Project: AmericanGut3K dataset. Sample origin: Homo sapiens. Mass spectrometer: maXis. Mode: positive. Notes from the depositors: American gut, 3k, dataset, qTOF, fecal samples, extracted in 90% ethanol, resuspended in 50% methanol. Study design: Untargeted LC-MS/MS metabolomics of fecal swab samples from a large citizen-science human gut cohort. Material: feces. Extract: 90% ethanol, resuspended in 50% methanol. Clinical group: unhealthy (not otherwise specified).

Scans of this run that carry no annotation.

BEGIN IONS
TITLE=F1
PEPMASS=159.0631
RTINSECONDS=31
97.9706 92
106.9929 68
114.9720 82
115.9734 105
116.9777 112
128.9515 122
131.9589 99
146.9643 75
153.9578 136
159.0642 999
END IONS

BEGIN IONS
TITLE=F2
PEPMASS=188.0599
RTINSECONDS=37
129.0923 350
135.9460 206
145.9354 278
154.9541 371
161.1362 371
168.9419 206
170.0852 206
173.0297 216
177.0855 556
188.0575 999
END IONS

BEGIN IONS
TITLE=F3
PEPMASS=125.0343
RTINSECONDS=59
84.9597 999
98.0578 96
102.9724 194
107.0673 108
120.9790 78
END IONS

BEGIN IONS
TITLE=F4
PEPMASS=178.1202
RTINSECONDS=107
84.9604 42
91.0459 47
98.9848 57
119.0488 200
132.0056 78
137.9668 32
178.1226 999
END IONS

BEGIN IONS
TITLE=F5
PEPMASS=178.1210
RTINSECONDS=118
78.9961 46
91.0558 127
119.0488 122
121.0553 23
128.9524 30
136.9334 41
141.9803 34
155.9779 36
178.1229 999
END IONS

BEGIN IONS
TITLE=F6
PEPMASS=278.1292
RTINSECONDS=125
117.0709 155
155.1104 133
163.0906 194
193.0573 183
201.9235 183
231.1449 228
233.1297 133
259.1177 999
269.0385 200
278.1255 455
END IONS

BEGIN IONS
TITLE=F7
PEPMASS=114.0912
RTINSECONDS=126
90.9506 215
96.0806 71
108.9615 100
114.0936 999
END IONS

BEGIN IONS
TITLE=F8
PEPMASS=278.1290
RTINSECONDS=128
136.0761 31
159.0031 25
175.1804 43
222.9324 26
250.7688 41
252.0802 30
259.1134 999
260.1179 133
261.0896 40
278.1267 313
END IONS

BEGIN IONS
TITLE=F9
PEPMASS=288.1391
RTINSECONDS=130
113.0592 194
158.9295 217
186.0156 225
201.0419 186
207.9906 256
240.9805 248
254.0768 287
270.1678 209
271.1668 194
288.1412 999
END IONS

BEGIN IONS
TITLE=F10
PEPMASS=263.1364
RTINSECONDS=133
261.1309 999
263.1333 279
END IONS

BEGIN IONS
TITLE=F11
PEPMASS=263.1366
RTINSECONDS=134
261.1318 999
263.1354 352
END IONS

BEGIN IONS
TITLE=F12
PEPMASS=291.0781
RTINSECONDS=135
134.0267 62
144.1051 62
176.8777 48
221.0831 52
227.1998 49
231.0737 46
251.0818 57
252.0971 49
289.0883 999
291.0812 463
END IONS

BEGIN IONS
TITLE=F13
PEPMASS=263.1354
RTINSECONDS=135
171.9439 32
191.0101 22
199.0001 30
221.1139 23
261.1304 999
263.1362 266
END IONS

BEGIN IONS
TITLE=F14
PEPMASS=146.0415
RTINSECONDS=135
87.0184 428
115.0132 324
117.0375 571
118.9998 272
120.0240 324
121.9677 285
126.0438 376
127.0379 376
133.0260 454
135.0497 999
END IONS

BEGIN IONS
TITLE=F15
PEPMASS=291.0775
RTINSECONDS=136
97.0303 78
159.0349 61
227.2013 59
229.8491 61
231.0847 106
247.0818 73
265.0914 100
275.1124 73
287.0369 56
289.0904 999
END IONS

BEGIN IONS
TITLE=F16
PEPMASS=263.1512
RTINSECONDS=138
87.0457 999
88.0482 82
110.0971 93
131.0699 79
167.9930 82
214.9795 82
239.1489 100
239.9013 96
261.0811 86
261.1336 309
END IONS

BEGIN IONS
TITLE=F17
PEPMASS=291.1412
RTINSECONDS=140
208.8633 63
210.0074 77
216.0986 60
225.9385 63
227.1989 60
249.0881 69
249.8791 112
259.1128 365
265.9103 63
291.1395 999
END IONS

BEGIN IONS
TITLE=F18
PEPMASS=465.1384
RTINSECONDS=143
81.0723 92
133.0916 116
202.0542 81
277.1362 67
283.1813 108
306.0597 127
331.1764 154
367.8832 70
421.2625 118
465.1400 999
END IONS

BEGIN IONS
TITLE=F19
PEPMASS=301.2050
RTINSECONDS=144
89.0600 267
133.0856 286
134.0893 24
177.1118 145
195.1214 22
283.1748 999
284.1789 128
285.1826 22
END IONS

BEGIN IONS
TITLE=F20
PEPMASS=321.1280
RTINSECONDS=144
261.1310 50
303.1435 37
319.1360 999
321.1322 289
END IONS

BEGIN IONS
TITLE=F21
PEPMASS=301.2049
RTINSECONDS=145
89.0599 234
133.0854 251
177.1116 156
195.1222 31
239.1488 28
283.1748 999
284.1778 109
285.1810 28
END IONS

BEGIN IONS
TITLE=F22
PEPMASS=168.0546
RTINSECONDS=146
84.9605 167
113.0378 44
126.0407 163
126.9516 38
137.0285 37
139.0501 225
151.0239 38
155.0459 90
159.0371 37
168.0542 999
END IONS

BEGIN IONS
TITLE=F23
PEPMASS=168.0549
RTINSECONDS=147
84.9596 246
115.0082 49
124.0238 71
126.0433 86
132.0417 47
139.0552 148
143.9995 58
151.0074 87
163.0258 53
168.0552 999
END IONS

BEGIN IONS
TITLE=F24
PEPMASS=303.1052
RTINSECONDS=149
105.0710 29
115.9595 21
160.9943 20
250.0198 25
262.9970 23
273.0441 21
277.0281 21
277.0921 34
281.0464 33
303.1055 999
END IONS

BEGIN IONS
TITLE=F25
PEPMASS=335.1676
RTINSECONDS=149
129.0573 37
154.0860 40
183.9208 44
205.0480 45
239.0451 36
240.0824 52
303.1434 548
322.0427 36
333.1208 90
335.1697 999
END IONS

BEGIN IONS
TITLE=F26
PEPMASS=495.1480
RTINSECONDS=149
267.0556 96
375.1898 62
381.0760 58
384.0433 56
392.9955 68
398.0327 62
453.9899 56
459.8086 55
493.1227 116
495.1466 999
END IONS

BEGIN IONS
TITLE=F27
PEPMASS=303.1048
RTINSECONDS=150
129.0545 41
203.1105 57
205.0120 44
221.0143 46
231.0812 73
232.0898 70
239.0248 73
280.9214 44
301.0604 38
303.1049 999
END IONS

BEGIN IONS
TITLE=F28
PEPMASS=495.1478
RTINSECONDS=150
111.0836 51
116.0597 36
143.0089 36
333.1195 41
345.9208 37
375.1962 120
423.0031 46
430.4742 36
438.2371 50
495.1488 999
END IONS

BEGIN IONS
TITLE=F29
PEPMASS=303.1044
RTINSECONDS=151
100.9563 89
148.8698 54
221.0978 62
231.0828 238
279.9947 75
285.1273 91
287.0718 60
293.0866 60
301.1140 60
303.1033 999
END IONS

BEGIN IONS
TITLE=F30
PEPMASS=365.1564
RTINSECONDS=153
319.1378 22
363.1625 999
365.1579 659
END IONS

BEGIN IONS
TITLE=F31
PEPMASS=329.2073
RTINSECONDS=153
89.0600 999
90.0634 83
133.0858 993
134.0889 107
177.1117 407
178.1166 58
221.1387 76
239.1497 50
283.1740 90
327.2006 831
END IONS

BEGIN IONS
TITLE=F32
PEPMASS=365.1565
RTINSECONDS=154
305.1565 87
363.1623 999
365.1578 248
END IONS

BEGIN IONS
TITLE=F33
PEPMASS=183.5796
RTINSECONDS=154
97.9683 71
113.9630 174
139.0529 710
141.9601 139
148.0564 114
159.9673 90
160.0587 84
161.0659 999
162.0681 87
163.0270 237
END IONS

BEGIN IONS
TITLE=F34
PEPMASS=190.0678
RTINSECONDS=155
117.0362 93
126.0430 99
135.0269 40
139.0520 325
161.0640 250
163.0247 38
175.0539 40
176.0276 49
177.0428 47
190.0676 999
END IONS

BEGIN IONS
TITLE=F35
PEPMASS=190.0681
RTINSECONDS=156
81.0697 53
111.0335 60
135.0521 81
145.0166 130
152.0657 63
161.0642 272
167.9774 42
168.0502 81
190.0664 999
END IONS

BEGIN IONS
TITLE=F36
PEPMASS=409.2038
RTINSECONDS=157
116.0738 50
139.0793 47
319.9799 44
362.0233 49
391.0891 55
391.1605 41
391.1940 189
399.0021 63
407.1927 151
409.2042 999
END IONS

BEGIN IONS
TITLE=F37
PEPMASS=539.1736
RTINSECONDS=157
131.0082 53
132.0891 58
280.8546 55
300.1730 67
396.7085 69
419.2190 100
437.2367 65
439.2400 174
447.0515 55
539.1745 999
END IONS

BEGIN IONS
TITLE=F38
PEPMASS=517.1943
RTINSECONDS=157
163.0156 61
196.9262 63
343.0569 61
391.2002 66
437.2343 999
438.2292 404
439.2394 107
478.3230 61
481.0189 72
512.9669 81
END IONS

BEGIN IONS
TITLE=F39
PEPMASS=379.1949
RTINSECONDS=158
179.0858 95
255.2360 100
305.1601 79
319.1380 190
331.2098 76
335.1730 95
344.8256 68
345.1327 73
377.1426 554
379.1909 999
END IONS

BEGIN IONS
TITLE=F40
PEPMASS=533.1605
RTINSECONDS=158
189.0300 57
229.0618 60
233.0768 55
261.0126 58
434.2908 57
437.2383 999
437.3217 57
438.2341 241
531.1860 57
533.1557 226
END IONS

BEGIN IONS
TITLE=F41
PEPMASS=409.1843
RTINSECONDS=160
363.1589 34
407.1888 999
409.1812 468
END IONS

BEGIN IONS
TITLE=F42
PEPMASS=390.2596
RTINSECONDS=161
89.0601 349
133.0857 379
134.0900 32
177.1120 200
221.1397 46
283.1744 32
371.2273 999
372.2306 206
373.2354 39
388.2542 167
END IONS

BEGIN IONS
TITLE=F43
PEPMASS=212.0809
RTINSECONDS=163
117.9991 53
137.0358 69
139.0576 96
143.1060 62
160.0530 48
161.0648 247
183.0785 434
189.0432 51
195.0576 48
212.0813 999
END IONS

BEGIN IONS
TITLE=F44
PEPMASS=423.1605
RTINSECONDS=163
145.0170 29
207.0525 48
233.0714 63
277.0952 64
305.1569 22
363.1583 159
365.1479 25
421.0934 37
421.1687 999
423.1592 456
END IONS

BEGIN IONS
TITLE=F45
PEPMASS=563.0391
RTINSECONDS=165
156.0140 96
271.0325 85
293.0133 999
294.0197 106
295.0074 120
481.2611 138
END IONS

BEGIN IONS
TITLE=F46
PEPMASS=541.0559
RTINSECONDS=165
116.0278 20
156.0115 445
157.0139 59
158.0080 23
271.0317 999
272.0349 106
273.0280 72
274.0292 20
END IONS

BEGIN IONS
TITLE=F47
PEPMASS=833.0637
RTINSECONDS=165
293.0135 999
294.0165 118
295.0096 109
311.0236 43
563.0374 120
564.0426 22
END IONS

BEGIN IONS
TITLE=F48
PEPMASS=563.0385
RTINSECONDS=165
271.0337 59
293.0147 999
294.0164 119
295.0127 107
326.9985 23
481.2621 28
END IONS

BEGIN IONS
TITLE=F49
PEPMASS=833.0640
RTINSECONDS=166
293.0139 999
294.0164 112
295.0104 85
311.0239 32
563.0375 133
564.0374 21
565.0377 44
END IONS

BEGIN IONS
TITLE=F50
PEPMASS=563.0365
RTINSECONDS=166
129.0769 49
271.0334 129
291.0382 65
293.0124 999
294.0152 259
295.0066 97
311.0256 52
353.2415 52
476.1033 54
515.0511 52
END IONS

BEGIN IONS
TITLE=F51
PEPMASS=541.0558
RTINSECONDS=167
92.0512 25
156.0119 340
271.0314 999
272.0318 106
273.0326 33
END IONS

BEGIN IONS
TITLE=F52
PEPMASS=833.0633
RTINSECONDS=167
156.0142 40
271.0359 38
293.0156 999
294.0154 165
295.0072 51
311.0245 59
441.0904 35
563.0359 166
564.0391 39
697.1342 35
END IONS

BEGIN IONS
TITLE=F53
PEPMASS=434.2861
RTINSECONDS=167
89.0598 314
133.0856 361
177.1116 200
221.1377 73
327.2001 35
371.2285 38
415.2535 999
416.2572 241
417.2588 54
432.2798 334
END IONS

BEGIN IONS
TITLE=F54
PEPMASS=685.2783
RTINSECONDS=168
89.0608 87
133.0877 228
135.1040 55
156.0118 103
177.1164 64
271.0335 117
415.2540 999
416.2551 187
417.2568 62
683.1923 52
END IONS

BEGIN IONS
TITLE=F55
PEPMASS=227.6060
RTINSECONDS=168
139.0510 252
145.0152 108
161.0654 711
163.0288 318
174.0744 108
183.0790 727
189.0443 419
205.0896 999
207.0531 470
208.0579 111
END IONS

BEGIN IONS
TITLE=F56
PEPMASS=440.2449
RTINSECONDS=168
437.2358 756
438.2394 999
440.2448 33
END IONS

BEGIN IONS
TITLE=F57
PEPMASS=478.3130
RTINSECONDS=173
89.0599 548
133.0858 517
134.0897 53
177.1120 249
221.1379 81
265.1657 48
459.2798 999
460.2838 260
461.2855 41
476.3067 530
END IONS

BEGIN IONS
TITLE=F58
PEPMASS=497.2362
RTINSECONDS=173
495.2402 999
497.2391 438
END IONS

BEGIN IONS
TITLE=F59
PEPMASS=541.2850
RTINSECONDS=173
231.0313 62
233.0755 115
237.0977 56
251.0801 78
481.2573 86
497.2258 337
498.2230 136
523.2664 172
539.2547 85
541.2817 999
END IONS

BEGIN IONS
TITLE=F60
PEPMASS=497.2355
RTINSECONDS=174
495.2411 999
497.2364 684
END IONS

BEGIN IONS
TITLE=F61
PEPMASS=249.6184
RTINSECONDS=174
139.0517 203
145.0177 321
161.0665 201
163.0277 219
183.0789 268
189.0453 362
205.0932 332
207.0571 258
227.1031 999
233.0698 347
END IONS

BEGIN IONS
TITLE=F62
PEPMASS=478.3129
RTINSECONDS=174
89.0599 293
133.0858 384
177.1116 211
221.1379 76
265.1639 50
415.2528 36
459.2802 999
460.2840 241
461.2855 46
476.3069 544
END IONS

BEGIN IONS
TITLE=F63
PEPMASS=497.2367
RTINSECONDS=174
437.2359 91
438.2383 23
495.2412 999
497.2379 209
END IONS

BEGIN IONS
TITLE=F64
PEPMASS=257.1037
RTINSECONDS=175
98.0623 285
126.0537 228
147.0411 399
152.0553 274
161.0642 394
174.0740 388
183.0777 337
205.0145 257
205.0899 348
257.1036 999
END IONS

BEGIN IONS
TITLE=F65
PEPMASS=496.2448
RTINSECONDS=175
437.2354 471
438.2400 90
439.2420 29
496.2459 999
END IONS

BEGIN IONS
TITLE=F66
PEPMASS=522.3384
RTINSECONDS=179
89.0600 321
133.0858 358
177.1118 199
221.1376 78
265.1645 50
503.3067 999
504.3102 236
505.3113 52
520.3329 913
522.3387 51
END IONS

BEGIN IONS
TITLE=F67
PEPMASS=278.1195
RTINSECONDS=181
117.0710 156
146.0400 189
147.0283 110
165.0420 104
168.0528 260
174.0730 107
195.9422 90
205.0887 96
234.0953 203
278.1206 999
END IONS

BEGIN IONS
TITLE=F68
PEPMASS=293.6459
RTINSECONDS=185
145.0174 182
163.0263 277
174.0723 273
189.0434 191
207.0571 220
233.0658 242
249.1207 346
251.0772 220
271.1301 999
277.0947 644
END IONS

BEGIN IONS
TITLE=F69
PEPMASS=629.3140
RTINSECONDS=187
158.1363 16
176.0459 12
315.6584 23
485.2737 14
538.2346 12
539.2781 12
583.2996 32
627.2347 17
627.3160 583
629.3166 999
END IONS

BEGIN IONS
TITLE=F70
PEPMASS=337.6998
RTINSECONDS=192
89.0599 999
133.0848 704
144.0770 447
166.0912 399
188.1032 578
189.0437 334
207.0552 348
233.0696 383
277.1028 363
315.1607 507
END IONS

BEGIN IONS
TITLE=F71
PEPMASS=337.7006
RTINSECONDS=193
89.0595 999
133.0851 580
144.0781 502
166.0905 460
177.1102 243
188.1035 503
233.0693 290
251.0814 256
315.1564 285
329.1904 230
END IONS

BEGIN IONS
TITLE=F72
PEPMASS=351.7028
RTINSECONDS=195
89.0596 999
133.0855 658
144.0776 655
166.0900 736
177.1126 263
188.1034 425
210.1156 166
221.1380 136
232.1276 92
265.1641 63
END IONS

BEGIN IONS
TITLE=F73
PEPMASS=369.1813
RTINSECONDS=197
89.0584 49
103.0402 31
133.0854 55
138.0327 33
147.0350 62
151.0674 51
193.0609 31
195.0929 37
367.1657 101
369.1844 999
END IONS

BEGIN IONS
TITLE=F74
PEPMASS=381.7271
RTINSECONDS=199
89.0599 999
133.0858 777
144.0776 388
166.0907 588
177.1125 320
188.1036 588
210.1177 319
362.2224 262
373.2140 528
373.7178 229
END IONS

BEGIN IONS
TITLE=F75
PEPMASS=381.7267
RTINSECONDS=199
89.0598 999
133.0854 770
144.0772 527
166.0899 733
177.1120 464
188.1044 667
210.1163 374
232.1296 184
373.2144 505
373.7175 155
END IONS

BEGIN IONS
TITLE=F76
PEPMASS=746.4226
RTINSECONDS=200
742.4681 21
743.4506 25
746.4227 999
END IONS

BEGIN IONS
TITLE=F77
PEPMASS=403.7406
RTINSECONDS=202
89.0601 999
133.0853 703
144.0772 386
166.0902 455
177.1127 435
188.1036 526
210.1171 237
232.1297 197
384.2365 235
395.2271 442
END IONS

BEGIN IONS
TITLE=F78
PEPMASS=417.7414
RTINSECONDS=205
89.0602 999
90.0643 131
133.0853 637
144.0766 371
166.0906 649
177.1127 362
188.1032 359
210.1143 199
221.1373 109
232.1332 117
END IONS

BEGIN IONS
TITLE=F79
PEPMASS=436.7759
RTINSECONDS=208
89.0595 921
133.0853 999
144.0775 200
155.1002 187
166.0892 243
177.1122 620
188.1008 163
221.1405 387
428.2627 183
435.2235 335
END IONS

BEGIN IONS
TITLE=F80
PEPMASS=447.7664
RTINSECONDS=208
89.0596 817
133.0857 999
144.0777 303
166.0912 372
177.1106 340
188.1037 431
210.1170 340
232.1286 176
439.2546 576
439.7521 222
END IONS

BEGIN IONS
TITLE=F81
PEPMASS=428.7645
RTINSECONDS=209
80.0549 115
87.0447 149
89.0607 999
102.0686 267
131.0713 102
133.0854 767
146.0935 104
155.1002 282
177.1120 587
199.1258 93
END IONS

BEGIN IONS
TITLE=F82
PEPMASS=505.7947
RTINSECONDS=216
89.0598 999
133.0859 840
144.0783 232
155.0983 131
166.0898 291
177.1118 430
188.1023 295
199.1260 159
210.1202 157
221.1383 158
END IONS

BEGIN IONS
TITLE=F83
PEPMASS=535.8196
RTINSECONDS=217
89.0606 608
133.0858 999
166.0901 331
177.1124 641
188.1021 378
210.1173 261
254.1429 306
524.8323 294
527.3085 923
527.8129 465
END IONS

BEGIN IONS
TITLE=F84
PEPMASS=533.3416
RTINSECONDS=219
89.0600 999
103.0371 320
133.0858 942
177.1099 374
221.1392 385
232.1310 254
524.8377 294
525.3244 233
527.3015 250
527.8085 191
END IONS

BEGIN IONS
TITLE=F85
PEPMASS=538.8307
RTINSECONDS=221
89.0600 814
102.0671 178
133.0857 999
146.0947 133
155.1008 249
177.1125 629
199.1253 352
221.1380 313
243.1526 150
265.1703 145
END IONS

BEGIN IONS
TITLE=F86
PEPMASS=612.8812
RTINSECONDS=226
89.0598 999
133.0858 993
166.0910 188
177.1119 580
188.1044 183
221.1413 314
243.1524 151
254.1428 131
265.1670 165
611.3264 279
END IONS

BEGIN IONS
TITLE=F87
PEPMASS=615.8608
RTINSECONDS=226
89.0596 914
133.0854 999
166.0899 246
177.1114 713
188.1047 328
210.1164 296
221.1382 475
243.1504 199
265.1660 207
612.8807 225
END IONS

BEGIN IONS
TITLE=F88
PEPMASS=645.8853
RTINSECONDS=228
89.0601 474
133.0868 778
177.1114 451
265.1664 197
634.8999 428
637.3753 547
637.8728 221
643.4070 473
643.9164 346
645.8872 999
END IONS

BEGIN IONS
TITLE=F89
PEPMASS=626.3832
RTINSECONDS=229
89.0606 380
133.0865 661
155.0981 226
177.1126 576
199.1266 231
221.1398 451
243.1500 265
623.0321 999
623.8705 164
624.0344 237
END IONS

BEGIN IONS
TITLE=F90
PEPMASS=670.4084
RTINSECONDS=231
89.0597 780
133.0857 999
155.0994 168
177.1118 794
199.1250 194
221.1370 538
243.1493 204
265.1649 176
667.8952 394
668.4011 250
END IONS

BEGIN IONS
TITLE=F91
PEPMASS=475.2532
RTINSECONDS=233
89.0598 184
133.0857 152
144.0795 51
166.0891 64
177.1124 114
188.1025 67
210.1165 41
232.1339 36
265.1648 41
475.2505 999
END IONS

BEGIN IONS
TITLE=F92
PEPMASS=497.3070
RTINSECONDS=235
89.0600 574
133.0857 999
146.0946 185
155.0984 205
177.1117 403
188.1018 153
199.1263 173
210.1167 228
215.1266 375
221.1389 187
END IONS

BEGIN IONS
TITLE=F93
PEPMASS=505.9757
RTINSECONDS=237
87.0451 145
89.0604 899
102.0671 210
124.0806 300
133.0854 999
146.0941 223
155.0992 399
177.1122 726
199.1261 164
221.1391 219
END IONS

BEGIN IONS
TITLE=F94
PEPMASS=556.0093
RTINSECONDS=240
89.0595 703
124.0820 271
133.0853 999
146.0945 190
155.0999 273
166.0904 291
177.1112 680
199.1252 308
215.1285 601
221.1412 433
END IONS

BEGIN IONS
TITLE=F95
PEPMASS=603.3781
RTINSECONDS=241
89.0611 65
133.0859 128
215.1281 999
216.1297 147
259.1539 208
303.1793 162
347.2092 66
567.3368 141
585.3496 166
603.3807 156
END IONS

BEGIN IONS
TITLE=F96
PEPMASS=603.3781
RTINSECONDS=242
89.0599 181
133.0849 143
215.1271 999
216.1316 154
259.1550 223
303.1800 163
567.3383 121
585.3480 94
601.3381 114
603.3804 161
END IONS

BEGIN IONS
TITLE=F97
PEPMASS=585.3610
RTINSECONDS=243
89.0600 785
133.0853 999
134.0899 305
166.0907 253
177.1114 375
210.1158 185
215.1280 476
221.1387 234
243.1522 210
567.3394 195
END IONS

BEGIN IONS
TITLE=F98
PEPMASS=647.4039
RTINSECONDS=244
89.0593 115
133.0851 97
215.1276 999
216.1305 125
259.1560 181
303.1809 138
611.3624 134
612.3660 81
629.3748 182
647.4038 214
END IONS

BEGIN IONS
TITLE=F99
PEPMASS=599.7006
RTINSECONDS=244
80.0560 212
89.0598 999
124.0817 265
133.0857 779
166.0897 272
175.0954 218
177.1122 438
199.1253 237
215.1320 310
221.1390 775
END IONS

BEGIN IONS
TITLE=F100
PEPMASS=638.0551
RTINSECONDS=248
89.0610 560
102.0670 209
124.0827 257
131.0711 312
133.0869 999
146.0927 167
177.1120 584
199.1250 226
221.1392 514
265.1588 167
END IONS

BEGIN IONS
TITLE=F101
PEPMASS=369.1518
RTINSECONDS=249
107.0579 80
123.0832 89
124.0898 80
215.1237 77
249.1154 91
309.1315 296
334.2148 102
367.1377 118
367.1829 93
369.1542 999
END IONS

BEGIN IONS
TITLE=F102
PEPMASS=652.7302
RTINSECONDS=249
89.0604 755
124.0839 299
133.0872 999
166.0900 238
177.1135 672
188.1043 279
199.1287 433
221.1383 405
243.1506 244
650.3809 388
END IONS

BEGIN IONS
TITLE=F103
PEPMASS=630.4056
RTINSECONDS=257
89.0601 184
133.0850 182
155.1016 78
177.1111 150
199.1334 999
210.1185 59
229.1483 59
595.3737 59
626.3719 69
630.4064 448
END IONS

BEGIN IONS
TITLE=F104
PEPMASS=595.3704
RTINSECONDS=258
80.0572 83
89.0609 226
124.0821 102
133.0825 144
155.1015 128
199.1320 999
200.1372 150
295.1347 75
592.2873 91
592.3345 259
END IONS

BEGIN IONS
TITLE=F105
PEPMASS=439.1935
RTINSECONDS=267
133.0845 59
179.1456 48
183.1005 47
199.1315 100
237.1525 38
319.1535 148
379.1738 234
380.1763 68
437.1812 130
439.1938 999
END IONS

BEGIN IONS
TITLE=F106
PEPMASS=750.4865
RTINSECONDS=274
80.0538 180
89.0612 415
133.0871 341
143.1072 893
177.1125 187
197.1266 106
580.7247 109
733.4808 192
747.4092 159
750.4896 999
END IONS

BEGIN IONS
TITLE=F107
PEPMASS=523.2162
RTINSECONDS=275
117.0703 666
124.0815 492
134.0868 536
145.1010 840
205.1216 695
307.1636 550
339.1948 579
344.1627 970
461.0255 579
463.2018 999
END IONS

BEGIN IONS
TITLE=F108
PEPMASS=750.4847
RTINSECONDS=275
89.0606 154
133.0846 78
143.1070 389
144.1086 124
177.1121 118
187.1346 68
568.6167 68
735.4607 61
747.2640 77
750.4894 999
END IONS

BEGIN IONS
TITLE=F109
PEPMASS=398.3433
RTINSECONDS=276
135.0869 19
136.0737 21
143.1053 47
160.9920 22
336.1503 21
338.1335 20
381.3198 19
396.1576 20
396.3044 19
398.3423 999
END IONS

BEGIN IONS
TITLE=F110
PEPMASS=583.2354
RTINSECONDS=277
133.0845 210
210.1128 173
221.1512 151
232.1317 157
259.1506 182
403.1650 173
523.2139 254
580.3365 173
581.2844 163
583.2394 999
END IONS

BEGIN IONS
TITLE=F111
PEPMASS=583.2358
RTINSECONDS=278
89.0613 238
131.0885 180
134.0897 169
177.1097 150
191.1293 160
257.1471 150
403.1842 156
463.1535 175
523.2216 412
583.2366 999
END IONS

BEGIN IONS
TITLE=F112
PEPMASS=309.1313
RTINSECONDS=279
107.0868 109
121.0326 93
125.0949 145
197.1539 115
220.0220 90
249.1056 183
298.0546 112
307.0991 136
307.1846 96
309.1339 999
END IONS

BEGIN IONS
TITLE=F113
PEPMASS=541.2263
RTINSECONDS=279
89.0572 128
107.0882 84
133.0842 79
159.1190 112
202.1142 73
301.1396 182
481.2029 125
539.2103 261
539.2853 78
541.2251 999
END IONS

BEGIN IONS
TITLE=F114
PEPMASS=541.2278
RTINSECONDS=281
87.0452 143
159.1173 108
173.1399 86
177.1217 118
353.2236 83
361.1565 78
481.2006 86
534.7869 106
539.2085 189
541.2228 999
END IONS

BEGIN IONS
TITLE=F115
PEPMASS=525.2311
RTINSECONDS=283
89.0583 190
125.0977 101
133.0851 103
171.1358 86
309.1777 89
405.1783 112
445.2068 110
465.2107 116
523.2177 139
525.2337 999
END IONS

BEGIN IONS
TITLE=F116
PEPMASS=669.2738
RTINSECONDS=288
89.0560 89
219.1638 70
309.1457 75
334.9197 70
429.1934 79
549.2314 132
609.2347 154
610.2490 104
666.8749 92
669.2743 999
END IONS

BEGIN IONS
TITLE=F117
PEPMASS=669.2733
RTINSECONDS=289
87.0423 117
89.0625 98
169.0984 88
169.1242 152
243.1422 94
429.1800 84
490.2024 103
609.2953 86
667.3878 96
669.2730 999
END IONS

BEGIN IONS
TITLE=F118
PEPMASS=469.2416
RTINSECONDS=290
87.0476 90
117.0965 108
221.9631 90
279.1316 87
349.1949 129
369.0984 87
407.1987 117
454.2852 108
467.2295 180
469.2407 999
END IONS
